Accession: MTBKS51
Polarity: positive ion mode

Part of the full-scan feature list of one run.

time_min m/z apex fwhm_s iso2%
16.70 666.682 5.2e1 5 -
16.70 353.288 4.9e1 7 -
16.70 352.303 4.1e1 8 -
16.71 519.450 1.4e2 11 -
16.71 660.622 9.0e1 4 -
16.71 664.649 8.6e1 4 -
16.71 651.519 7.0e1 4 -
16.71 663.640 6.3e1 3 -
16.71 758.581 5.7e1 3 -
16.71 729.603 5.7e1 5 -
16.71 741.628 5.2e1 4 -
16.71 382.325 5.1e1 8 -
16.71 353.282 4.7e1 7 -
16.71 363.296 4.4e1 6 -
16.72 645.543 1.3e2 7 -
16.72 783.580 9.6e1 3 -
16.72 526.523 9.0e1 11 -
16.72 641.517 9.0e1 6 -
16.72 794.574 3.6e1 3 -
16.73 509.461 1.3e2 10 -
16.73 583.475 1.2e2 4 -
16.73 555.444 1.1e2 13 -
16.73 462.379 9.9e1 5 -
16.73 403.294 9.2e1 7 -
16.73 490.415 8.4e1 10 -
16.73 380.311 8.0e1 3 -
16.73 703.539 7.7e1 4 -
16.73 372.318 7.2e1 5 -
16.73 389.281 6.5e1 25 -
16.73 368.304 5.9e1 6 -
16.73 428.403 3.9e1 8 -
16.73 531.443 1.5e2 3 -
16.73 438.377 1.5e2 21 -
16.73 459.351 1.4e2 14 -
16.73 607.550 1.4e2 6 -
16.73 632.593 1.4e2 4 -
16.73 517.430 1.2e2 8 -
16.73 558.477 1.1e2 3 -
16.73 611.508 1.1e2 7 -
16.73 685.570 9.4e1 5 -
16.73 678.673 7.8e1 8 -
16.73 644.606 6.8e1 4 -
16.73 681.570 6.7e1 4 -
16.73 409.341 5.9e1 4 -
16.73 395.328 5.8e1 10 -
16.73 215.123 3.7e1 14 -
16.74 396.330 1.4e2 21 -
16.74 455.390 1.3e2 4 -
16.74 394.318 1.3e2 4 -
16.74 648.624 1.1e2 7 -
16.74 699.582 8.7e1 3 -
16.74 512.499 8.5e1 7 -
16.74 712.607 7.3e1 5 -
16.74 716.551 6.2e1 10 -
16.74 313.236 6.0e1 5 -
16.74 707.488 5.2e1 3 -
16.74 760.571 5.2e1 3 -
16.74 727.615 4.7e1 4 -
16.75 521.460 1.5e2 7 -
16.75 523.475 1.4e2 5 -
16.75 507.452 1.3e2 3 -
16.75 605.563 1.0e2 6 -
16.75 500.392 6.5e1 5 -
16.75 658.626 5.8e1 3 -
16.75 704.697 5.7e1 6 -
16.75 472.372 5.0e1 7 -
16.75 470.363 5.0e1 4 -
16.76 379.301 1.5e2 6 -
16.76 589.488 1.3e2 4 -
16.76 548.498 1.3e2 6 -
16.76 597.507 1.2e2 4 -
16.76 574.516 1.0e2 9 -
16.76 433.349 8.5e1 6 -
16.76 405.314 7.7e1 3 -
16.76 745.575 6.5e1 9 -
16.76 677.661 4.7e1 4 -
16.76 458.348 4.1e1 2 -
16.77 603.520 1.3e2 5 -
16.77 596.605 1.1e2 7 -
16.77 643.544 9.9e1 7 -
16.77 690.659 6.1e1 2 -
16.78 489.404 1.4e2 5 -
16.78 599.496 1.2e2 4 -
16.78 684.581 1.2e2 14 -
16.78 560.496 1.1e2 4 -
16.78 516.426 7.2e1 6 -
16.78 434.357 7.0e1 18 -
16.78 427.293 3.8e1 4 -
16.79 628.526 1.5e2 18 -
16.79 520.463 1.3e2 21 -
16.79 622.610 1.3e2 7 -
16.79 706.708 4.5e1 6 -
16.79 555.569 4.4e1 6 -
16.79 615.491 1.4e2 4 -
16.79 510.479 1.3e2 12 -
16.79 655.546 1.0e2 18 -
16.79 367.300 9.5e1 10 -
16.79 644.598 7.9e1 4 -
16.79 394.329 7.5e1 2 -
16.79 409.349 6.0e1 7 -
16.79 924.274 4.9e1 3 -
16.80 632.585 1.5e2 7 -
16.80 452.392 1.2e2 4 -
16.80 662.644 9.2e1 6 -
16.80 723.603 4.7e1 5 -
16.81 473.370 1.3e2 14 -
16.81 598.521 1.1e2 4 -
16.81 530.436 1.1e2 6 -
16.81 490.409 1.0e2 6 -
16.81 462.386 1.0e2 15 -
16.81 687.567 8.4e1 7 -
16.81 609.604 7.4e1 4 -
16.81 615.166 6.5e1 6 -
16.81 713.599 6.2e1 3 -
16.81 926.256 5.9e1 5 -
16.81 925.266 5.2e1 5 -
16.81 773.604 4.2e1 4 -
16.81 383.328 3.6e1 8 -
16.81 628.196 3.2e1 5 -
16.82 620.590 1.5e2 6 -
16.82 492.422 1.2e2 11 -
16.82 380.316 9.5e1 18 -
16.82 511.484 9.2e1 17 -
16.82 553.537 9.0e1 7 -
16.82 644.496 7.2e1 4 -
16.82 683.578 7.1e1 5 -
16.82 313.228 5.8e1 5 -
16.82 353.286 3.6e1 5 -
16.83 584.488 1.3e2 7 -
16.83 646.596 1.3e2 13 -
16.83 565.543 7.3e1 3 -
16.83 729.601 6.4e1 5 -
16.83 313.232 6.3e1 12 -
16.83 924.264 5.3e1 9 -
16.83 412.372 4.7e1 13 -
16.83 739.619 4.2e1 5 -
16.84 548.493 1.5e2 2 -
16.84 622.603 1.4e2 3 -
16.84 560.490 1.2e2 5 -
16.84 621.590 1.0e2 2 -
16.84 623.515 9.8e1 4 -
16.84 457.347 9.1e1 8 -
16.84 669.556 8.3e1 10 -
16.84 486.384 7.4e1 7 -
16.84 446.339 7.3e1 6 -
16.84 497.469 7.3e1 5 -
16.84 652.660 7.1e1 7 -
16.84 672.516 6.8e1 3 -
16.84 692.585 5.3e1 5 -
16.84 793.576 4.9e1 5 -
16.84 349.282 4.6e1 6 -
16.84 694.709 3.6e1 3 -
16.84 698.591 1.0e2 11 -
16.84 498.490 6.4e1 12 -
16.84 427.390 6.0e1 7 -
16.84 385.287 5.2e1 3 -
16.85 635.580 1.2e2 4 -
16.85 685.560 9.8e1 11 -
16.85 478.417 8.9e1 3 -
16.85 696.604 7.6e1 4 -
16.85 681.557 6.6e1 3 -
16.85 541.542 4.7e1 5 -
16.85 876.681 4.7e1 7 -
16.85 542.557 3.7e1 8 -
16.86 441.366 1.5e2 4 -
16.86 556.445 1.5e2 24 -
16.86 357.259 1.3e2 52 -
16.86 627.519 1.2e2 14 -
16.86 646.607 1.2e2 3 -
16.86 403.296 9.6e1 5 -
16.86 788.597 7.7e1 6 -
16.86 595.586 7.7e1 5 -
16.86 486.392 6.8e1 5 -
16.86 726.634 6.8e1 5 -
16.86 651.633 6.8e1 3 -
16.86 690.673 6.8e1 8 -
16.86 695.568 6.3e1 7 -
16.86 279.156 4.0e1 4 -
16.87 489.402 1.4e2 10 -
16.87 493.424 1.4e2 4 -
16.87 515.416 1.3e2 18 -
16.87 453.396 1.1e2 5 -
16.87 583.475 1.1e2 5 -
16.87 655.550 1.1e2 4 -
16.87 654.573 1.1e2 5 -
16.87 676.638 1.0e2 3 -
16.87 581.570 9.3e1 6 -
16.87 217.103 8.3e1 18 -
16.87 426.382 6.6e1 4 -
16.87 349.288 5.2e1 7 -
16.87 598.603 5.1e1 5 -
16.88 636.619 1.5e2 24 -
16.88 588.525 1.4e2 12 -
16.88 526.523 1.0e2 12 -
16.88 443.335 1.0e2 4 -
16.88 411.361 9.4e1 8 -
16.88 674.643 8.8e1 8 -
16.88 624.536 8.4e1 5 -
16.88 749.549 5.5e1 6 -
16.88 721.591 5.5e1 4 -
